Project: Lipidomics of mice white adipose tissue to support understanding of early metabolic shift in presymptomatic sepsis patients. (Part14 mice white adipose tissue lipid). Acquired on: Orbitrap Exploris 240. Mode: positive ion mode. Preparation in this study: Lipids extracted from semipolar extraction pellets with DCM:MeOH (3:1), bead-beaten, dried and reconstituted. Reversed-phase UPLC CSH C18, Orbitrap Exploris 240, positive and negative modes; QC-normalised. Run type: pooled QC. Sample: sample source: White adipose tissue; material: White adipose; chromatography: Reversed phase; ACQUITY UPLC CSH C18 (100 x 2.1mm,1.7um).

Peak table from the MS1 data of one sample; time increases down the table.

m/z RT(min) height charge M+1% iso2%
203.081 7.52 5.9e5 - - -
912.198 7.53 1.8e6 1 84 66
893.256 7.53 1.5e6 - - -
518.493 7.53 1.4e6 1 43 -
822.176 7.53 1.1e6 1 56 -
892.256 7.53 8.4e5 - - -
686.219 7.54 5.5e6 1 69 48
536.504 7.54 2.0e6 1 40 11
834.219 7.54 1.1e6 - - -
803.163 7.54 9.5e5 1 64 -
972.166 7.54 6.6e5 1 73 64
857.128 7.54 5.7e5 - - -
802.160 7.55 9.7e5 - - -
830.567 7.55 9.6e5 1 47 -
820.584 7.55 9.2e5 1 48 -
1062.230 7.55 9.1e5 1 67 55
812.544 7.56 3.7e6 1 58 14
766.576 7.56 1.3e6 - - -
1061.237 7.56 8.2e5 - - -
770.569 7.56 5.8e5 - - -
1060.236 7.57 6.7e5 - - -
202.078 7.58 5.2e6 - - -
842.522 7.58 1.1e6 1 58 -
720.553 7.60 1.2e6 - - -
986.220 7.60 1.0e6 - - -
698.513 7.60 7.1e5 1 47 -
767.578 7.60 6.2e5 - - -
796.525 7.61 2.2e6 1 47 -
708.614 7.61 7.7e5 1 60 -
398.762 7.61 5.7e5 - - -
680.581 7.61 5.5e5 - - -
652.550 7.62 1.6e6 1 50 -
657.506 7.62 6.6e5 - - -
831.659 7.62 6.1e5 - - -
770.061 7.62 6.0e5 - - -
848.542 7.62 5.9e5 - - -
802.247 7.63 1.8e6 1 80 -
987.219 7.63 9.5e5 1 97 -
579.105 7.63 7.3e5 - - -
862.287 7.64 1.5e6 1 86 64
790.248 7.64 1.4e6 - - -
686.182 7.64 1.3e6 - - -
725.165 7.64 1.3e6 1 53 45
711.204 7.64 1.1e6 1 69 61
823.275 7.64 6.0e5 1 38 -
833.295 7.65 1.6e6 1 71 33
758.222 7.65 1.5e6 1 74 -
660.496 7.65 8.1e5 1 32 -
838.560 7.65 6.7e5 1 61 -
792.245 7.65 6.7e5 1 60 -
917.545 7.65 5.7e5 - - -
832.295 7.66 1.8e6 - - -
687.183 7.66 9.6e5 1 59 35
736.585 7.67 1.9e6 1 51 -
650.535 7.67 1.9e6 1 42 -
791.248 7.68 9.7e5 - - -
667.177 7.68 9.3e5 - - -
690.507 7.69 1.6e6 1 50 14
655.492 7.69 9.2e5 1 65 -
668.176 7.69 7.1e5 - - -
710.512 7.75 1.5e6 1 54 22
1074.286 7.76 6.8e5 1 106 101
906.313 7.77 1.0e6 - - -
907.315 7.77 1.0e6 - - -
1000.269 7.77 9.2e5 - - -
717.591 7.77 7.8e5 1 51 -
1002.267 7.77 7.6e5 1 61 29
585.449 7.77 5.9e5 1 44 -
580.494 7.78 1.1e6 - - -
461.435 7.79 6.5e5 1 37 -
373.098 7.79 5.5e5 - - -
445.120 7.80 2.0e6 - - -
743.283 7.80 1.4e6 - - -
688.217 7.80 1.1e6 - - -
721.163 7.80 8.7e5 1 65 72
372.102 7.80 8.3e5 - - -
690.543 7.81 3.6e6 1 38 13
942.228 7.81 1.2e6 1 51 -
884.259 7.81 9.8e5 - - -
714.251 7.81 9.2e5 - - -
701.171 7.81 8.8e5 - - -
429.373 7.82 6.4e6 - - -
880.261 7.82 4.9e6 1 87 77
452.363 7.82 1.9e6 1 39 -
742.283 7.82 1.7e6 - - -
680.583 7.82 1.2e6 1 45 15
593.158 7.83 2.1e6 - - -
911.292 7.83 1.4e6 1 59 21
956.244 7.83 6.1e5 1 72 -
601.422 7.83 5.7e5 - - -
912.197 7.85 2.9e6 - - -
806.567 7.85 2.8e6 1 57 -
652.551 7.85 2.3e6 1 42 20
788.543 7.85 2.2e6 1 56 -
834.600 7.85 1.7e6 1 61 22
594.158 7.85 1.5e6 1 59 24
941.230 7.85 1.3e6 - - -
820.586 7.85 1.0e6 1 50 23
468.337 7.85 8.9e5 1 32 -
954.243 7.85 6.0e5 - - -
762.504 7.85 5.8e5 - - -
908.293 7.86 3.8e6 1 85 63
913.198 7.86 2.7e6 1 79 46
894.277 7.86 2.2e6 1 83 73
968.259 7.86 1.8e6 1 84 76
883.261 7.86 1.7e6 - - -
708.613 7.86 1.5e6 1 53 13
873.159 7.86 1.1e6 1 87 85
657.506 7.86 1.1e6 1 51 -
838.198 7.86 8.8e5 - - -
817.191 7.86 8.5e5 1 74 -
955.246 7.86 6.3e5 - - -
940.228 7.87 1.3e6 - - -
857.183 7.87 9.5e5 1 81 86
694.600 7.87 5.7e5 1 51 -
673.480 7.87 5.5e5 - - -
634.504 7.89 6.0e5 1 41 -
720.554 7.92 4.3e6 1 45 13
810.600 7.92 1.3e6 - - -
746.569 7.93 2.0e6 - - -
716.523 7.93 1.7e6 - - -
748.528 7.96 1.2e6 - - -
1164.137 7.98 2.5e6 - - -
1166.135 7.98 2.0e6 1 90 -
816.214 7.99 6.8e6 - - -
763.199 7.99 1.1e6 - - -
909.247 8.00 2.8e6 - - -
430.090 8.00 2.5e6 - - -
1223.200 8.00 1.7e6 1 80 -
951.282 8.01 4.5e6 - - -
925.081 8.01 2.7e6 1 85 -
431.086 8.01 2.4e6 - - -
980.267 8.01 2.0e6 - - -
793.593 8.01 1.9e6 - - -
341.018 8.01 1.9e6 - - -
231.563 8.01 1.7e6 - - -
893.231 8.02 3.5e6 - - -
227.022 8.02 3.3e6 - - -
300.062 8.02 3.0e6 - - -
308.026 8.02 2.9e6 - - -
932.217 8.02 2.6e6 - - -
975.282 8.02 2.2e6 - - -
281.052 8.02 2.2e6 - - -
238.099 8.02 1.8e6 - - -
415.037 8.02 1.7e6 - - -
628.194 8.02 1.6e6 - - -
429.089 8.03 6.4e6 - - -
285.010 8.03 5.8e6 - - -
371.101 8.03 5.7e6 1 35 -
925.114 8.03 5.5e6 - - -
926.111 8.03 5.3e6 1 58 -
445.120 8.03 4.6e6 1 27 -
225.043 8.03 4.2e6 - - -
654.125 8.03 3.6e6 - - -
223.064 8.03 2.2e6 - - -
747.170 8.03 2.1e6 - - -
231.314 8.03 1.9e6 - - -
977.284 8.03 1.8e6 - - -
344.976 8.03 1.8e6 - - -
270.975 8.03 1.3e6 - - -
965.296 8.04 6.7e6 - - -
817.213 8.04 6.3e6 1 51 -
835.224 8.04 3.6e6 - - -
231.072 8.04 3.5e6 - - -
655.123 8.04 3.0e6 - - -
878.282 8.04 2.7e6 - - -
971.312 8.04 2.5e6 - - -
231.571 8.04 2.5e6 - - -
301.058 8.04 1.5e6 - - -
248.059 8.04 1.5e6 - - -
382.044 8.04 9.8e5 - - -
925.427 8.05 5.2e6 1 90 50
938.287 8.05 4.1e6 1 76 61
950.284 8.05 3.2e6 - - -
792.591 8.05 2.9e6 - - -
879.284 8.05 2.6e6 1 71 -
231.064 8.05 1.9e6 - - -
702.213 8.05 1.8e6 - - -
227.451 8.05 1.7e6 - - -
269.978 8.05 1.6e6 - - -
231.820 8.05 1.5e6 - - -
653.125 8.06 6.7e6 - - -
833.225 8.06 4.4e6 - - -
203.081 8.06 3.6e6 - - -
357.067 8.06 3.2e6 - - -
231.321 8.06 2.4e6 - - -
780.550 8.06 2.0e6 - - -
906.313 8.06 2.0e6 1 80 -
717.563 8.07 4.4e6 1 38 -
283.030 8.07 1.1e6 - - -
297.082 8.08 1.2e6 - - -
834.224 8.09 3.3e6 - - -
703.216 8.09 1.8e6 - - -
227.448 8.09 1.3e6 - - -
892.293 8.11 1.6e6 - - -
762.202 8.11 1.0e6 - - -
796.584 8.12 1.7e6 1 68 -
580.494 8.12 7.8e5 - - -
911.219 8.13 2.4e6 - - -
692.559 8.14 6.4e6 1 48 -
752.607 8.14 5.1e6 - - -
878.242 8.14 2.5e6 - - -
922.309 8.14 9.9e5 - - -
746.259 8.14 7.8e5 - - -
834.600 8.14 7.4e5 - - -
670.152 8.14 7.2e5 - - -
787.595 8.15 1.2e6 - - -
745.261 8.15 1.0e6 - - -
746.153 8.16 2.9e6 1 72 48
629.196 8.16 9.2e5 - - -
727.144 8.16 8.5e5 - - -
770.567 8.16 7.4e5 - - -
745.153 8.17 2.9e6 - - -
879.243 8.17 2.1e6 - - -
914.290 8.17 1.3e6 - - -
686.511 8.17 5.9e5 - - -
866.246 8.18 1.4e6 1 81 71
810.600 8.19 4.2e6 1 47 15
818.605 8.19 1.0e6 - - -
878.158 8.19 8.3e5 - - -
738.505 8.19 6.1e5 - - -
893.255 8.21 5.6e5 - - -
1164.137 8.24 4.0e6 1 104 -
782.569 8.24 6.4e5 - - -
1220.200 8.25 2.2e6 1 116 -
805.266 8.26 3.7e6 1 70 -
1193.168 8.26 1.0e6 1 81 60
1192.167 8.26 8.2e5 - - -
806.567 8.26 7.9e5 - - -
808.261 8.26 6.2e5 - - -
741.195 8.27 6.2e6 1 70 54
724.528 8.27 1.2e6 1 56 -
986.221 8.27 1.1e6 - - -
797.162 8.27 8.1e5 - - -
1109.168 8.27 7.3e5 1 41 -
722.273 8.27 5.6e5 1 73 47
1104.170 8.28 3.2e6 1 95 102
770.509 8.28 1.2e6 1 47 21
781.187 8.28 8.9e5 1 74 71
1160.233 8.28 8.2e5 - - -
798.163 8.28 7.7e5 1 80 46
985.237 8.28 6.6e5 - - -
804.265 8.29 4.1e6 - - -
807.264 8.29 1.4e6 - - -
1161.233 8.29 9.9e5 1 107 60
1108.168 8.30 1.6e6 - - -
987.218 8.30 9.5e5 1 93 -
821.278 8.30 7.5e5 1 57 -
601.444 8.31 4.0e6 1 39 12
617.418 8.31 3.1e6 1 51 13
652.551 8.31 2.8e6 1 44 18
966.282 8.31 1.2e6 - - -
984.236 8.31 7.0e5 - - -
833.297 8.31 5.5e5 1 71 43
638.536 8.32 1.9e6 1 40 13
967.282 8.32 1.5e6 - - -
832.296 8.32 6.3e5 - - -
624.520 8.33 3.1e6 1 40 -
439.415 8.33 1.0e6 1 39 -
969.258 8.34 1.7e6 1 90 -
915.205 8.34 1.0e6 - - -
728.266 8.34 9.1e5 1 71 45
461.397 8.34 6.4e5 1 32 -
804.226 8.36 9.2e5 1 67 56
940.229 8.37 9.9e5 1 87 77
971.259 8.38 8.5e5 1 54 25
968.259 8.39 1.8e6 - - -
611.465 8.42 4.6e6 1 39 10
718.574 8.42 3.7e6 1 45 13
836.197 8.42 1.7e6 1 80 71
656.525 8.42 1.4e6 1 42 -
589.483 8.42 5.9e5 1 40 -
648.557 8.42 5.5e5 1 47 -
627.439 8.43 2.6e6 1 45 15
634.541 8.43 1.2e6 1 44 -
794.605 8.43 1.1e6 - - -
865.231 8.43 5.5e5 - - -
792.591 8.44 1.6e6 1 57 -
661.481 8.44 6.7e5 - - -
764.520 8.44 6.7e5 1 51 -
864.230 8.44 5.8e5 - - -
796.584 8.45 3.1e6 1 53 17
773.588 8.46 1.8e6 1 29 -
702.214 8.46 1.0e6 - - -
814.559 8.46 7.6e5 1 51 -
1028.225 8.49 6.6e5 1 96 88
554.515 8.50 3.0e6 1 41 11
576.497 8.50 1.7e6 1 40 9
704.211 8.50 6.0e5 1 47 -
536.504 8.51 3.9e6 1 37 9
774.544 8.51 2.2e6 1 46 -
648.497 8.51 6.6e5 1 37 -
627.604 8.51 5.6e5 1 43 -
1044.204 8.52 1.1e6 1 89 92
853.248 8.52 1.0e6 - - -
967.319 8.52 5.7e5 - - -
596.169 8.56 2.0e6 1 62 43
612.499 8.57 6.0e5 1 43 -
1062.216 8.58 6.4e5 1 97 -
724.528 8.60 9.4e5 1 48 -
742.575 8.61 1.9e6 1 49 -
768.590 8.64 5.4e6 1 49 13
996.201 8.67 2.1e6 1 87 88
975.083 8.67 8.3e5 1 96 92
1010.216 8.68 4.2e6 1 90 87
852.232 8.68 2.5e6 1 79 68
875.182 8.68 1.7e6 - - -
716.523 8.68 1.6e6 1 41 16
750.543 8.68 1.4e6 1 53 -
982.185 8.70 7.2e6 1 93 82
910.218 8.70 2.6e6 1 87 77
728.266 8.70 2.0e6 1 65 52
880.261 8.70 1.9e6 1 79 67
1074.287 8.70 1.7e6 1 103 98
876.183 8.70 1.7e6 1 75 44
938.247 8.70 1.2e6 - - -
939.249 8.70 1.2e6 1 92 -
908.294 8.73 6.1e5 - - -
772.585 8.80 7.1e6 1 47 13
674.513 8.81 4.7e6 1 40 11
766.537 8.82 9.1e5 1 40 -
794.606 8.83 3.2e6 1 50 -
760.201 8.83 1.8e6 1 73 56
1148.305 8.84 1.1e6 1 99 106
986.234 8.89 7.0e5 - - -
674.572 8.90 4.0e6 1 47 11
1132.201 8.90 3.1e6 1 99 97
1148.215 8.90 1.5e6 - - -
912.197 8.90 1.1e6 - - -
688.588 8.90 9.0e5 1 45 -
914.196 8.90 8.1e5 1 56 29
968.256 8.90 6.7e5 1 91 88
940.228 8.90 5.9e5 1 80 69
1160.233 8.92 6.4e6 1 105 107
615.498 8.93 1.9e6 1 50 11
1251.971 8.94 1.5e6 1 88 44
702.213 8.94 1.3e6 - - -
1149.215 8.94 9.6e5 1 67 42
798.600 8.94 9.6e5 1 53 -
704.212 8.94 6.3e5 - - -
746.509 8.95 1.7e6 1 48 -
656.525 8.95 1.3e6 1 44 -
1146.216 8.95 1.3e6 1 110 -
797.618 8.95 6.0e5 - - -
661.481 8.96 7.6e5 1 49 -
762.476 8.96 5.5e5 1 60 -
744.590 9.01 5.2e6 1 46 11
955.282 9.01 3.9e6 - - -
1072.234 9.01 1.6e6 1 98 -
908.239 9.01 1.1e6 - - -
982.312 9.03 3.4e6 1 92 81
804.161 9.03 5.6e5 1 44 -
1087.251 9.03 5.4e5 1 104 74
714.250 9.04 4.2e6 1 69 53
968.297 9.04 1.7e6 1 89 79
801.162 9.04 1.5e6 1 74 67
947.179 9.04 8.6e5 1 87 79
1076.293 9.04 8.4e5 - - -
1074.294 9.04 7.7e5 - - -
954.281 9.05 4.1e6 - - -
956.280 9.05 3.3e6 1 60 30
909.227 9.05 1.7e6 - - -
886.343 9.05 9.2e5 1 75 56
931.198 9.05 8.2e5 1 90 93
482.457 9.05 6.9e5 1 30 -
1086.251 9.06 6.1e5 - - -
910.222 9.07 2.3e6 1 85 61
1075.296 9.07 9.7e5 - - -
1077.291 9.07 5.7e5 1 59 34
461.435 9.08 1.4e6 - - -
524.504 9.08 1.4e6 1 43 -
538.519 9.08 9.2e5 1 41 -
501.428 9.08 6.9e5 1 37 -
956.153 9.08 6.3e5 1 56 -
479.446 9.09 3.3e6 1 35 8
751.547 9.09 2.6e6 - - -
1102.265 9.09 2.1e6 - - -
552.535 9.09 1.5e6 1 40 8
954.154 9.09 8.0e5 - - -
754.538 9.09 7.7e5 1 50 -
756.551 9.12 1.7e6 1 50 -
752.552 9.12 8.3e5 1 31 -
750.543 9.13 5.4e6 - - -
1100.267 9.13 2.2e6 1 98 -
1103.265 9.13 1.4e6 1 59 27
772.526 9.13 5.4e5 1 54 -
633.529 9.19 1.0e6 - - -
490.426 9.19 8.7e5 1 36 -
546.488 9.19 7.4e5 1 37 -
792.592 9.19 6.9e5 1 52 -
610.504 9.19 6.1e5 1 45 -
840.575 9.20 7.4e5 1 47 16
770.605 9.21 1.1e6 1 43 -
653.454 9.21 6.8e5 1 50 17
518.457 9.21 5.4e5 1 40 -
594.244 9.23 4.9e6 1 50 34
922.218 9.25 6.6e5 - - -
923.219 9.25 6.4e5 1 84 61
950.249 9.27 9.5e5 1 86 76
1134.198 9.29 5.8e5 - - -
